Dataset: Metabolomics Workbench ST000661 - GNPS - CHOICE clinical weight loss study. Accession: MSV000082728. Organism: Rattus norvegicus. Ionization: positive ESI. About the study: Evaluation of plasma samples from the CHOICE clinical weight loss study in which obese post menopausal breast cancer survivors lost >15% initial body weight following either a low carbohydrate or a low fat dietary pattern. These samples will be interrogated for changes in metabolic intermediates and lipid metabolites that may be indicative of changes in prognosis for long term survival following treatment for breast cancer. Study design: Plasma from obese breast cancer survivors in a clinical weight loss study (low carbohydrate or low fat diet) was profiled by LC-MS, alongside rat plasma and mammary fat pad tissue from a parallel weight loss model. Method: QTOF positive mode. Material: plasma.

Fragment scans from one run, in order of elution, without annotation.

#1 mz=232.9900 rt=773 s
> x 146.8750; abundance 110
> x 148.8881; abundance 78
> x 154.1034; abundance 9
> x 198.1091; abundance 32
> x 215.0004; abundance 44
> x 232.9911; abundance 999

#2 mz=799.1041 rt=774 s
> x 217.0181; abundance 524
> x 411.0468; abundance 999
> x 587.0536; abundance 354
> x 605.0759; abundance 341
> x 781.0818; abundance 169
> x 799.1061; abundance 147

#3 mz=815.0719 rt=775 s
> x 324.9057; abundance 45
> x 427.0114; abundance 536
> x 603.0300; abundance 999
> x 621.0400; abundance 933
> x 797.0574; abundance 654
> x 815.0709; abundance 389

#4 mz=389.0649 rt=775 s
> x 116.9688; abundance 314
> x 134.9787; abundance 52
> x 195.0365; abundance 999
> x 371.0554; abundance 172
> x 389.0653; abundance 63

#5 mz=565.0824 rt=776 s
> x 195.0357; abundance 252
> x 310.9971; abundance 55
> x 329.0079; abundance 149
> x 371.0549; abundance 999
> x 565.0853; abundance 90

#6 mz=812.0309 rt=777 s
> x 441.9895; abundance 123
> x 531.8964; abundance 56
> x 616.1775; abundance 69
> x 617.1838; abundance 100
> x 618.0057; abundance 999
> x 618.1812; abundance 180
> x 812.0311; abundance 280

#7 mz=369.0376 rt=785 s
> x 116.9690; abundance 216
> x 132.9640; abundance 55
> x 157.0026; abundance 120
> x 193.0174; abundance 178
> x 195.0367; abundance 346
> x 206.8795; abundance 92
> x 224.8819; abundance 72
> x 326.9871; abundance 174
> x 327.0143; abundance 29
> x 369.0381; abundance 999

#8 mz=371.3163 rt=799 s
> x 116.9684; abundance 547
> x 134.9788; abundance 57
> x 184.8553; abundance 59
> x 195.0352; abundance 999
> x 268.9492; abundance 135
> x 310.9970; abundance 140
> x 329.0071; abundance 317
> x 353.0451; abundance 82

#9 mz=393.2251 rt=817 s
> x 115.0757; abundance 60
> x 116.9700; abundance 40
> x 149.0234; abundance 999
> x 167.0334; abundance 96
> x 195.0359; abundance 259
> x 232.9829; abundance 57
> x 376.2599; abundance 84

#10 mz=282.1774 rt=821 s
> x 116.9650; abundance 64
> x 127.0861; abundance 134
> x 139.0187; abundance 70
> x 180.9786; abundance 133
> x 181.0606; abundance 107
> x 181.0961; abundance 27
> x 195.0358; abundance 277
> x 198.0851; abundance 28
> x 223.1078; abundance 89
> x 223.9757; abundance 59
> x 240.1369; abundance 123
> x 240.1675; abundance 61
> x 265.0011; abundance 97
> x 265.1631; abundance 65
> x 282.1741; abundance 999
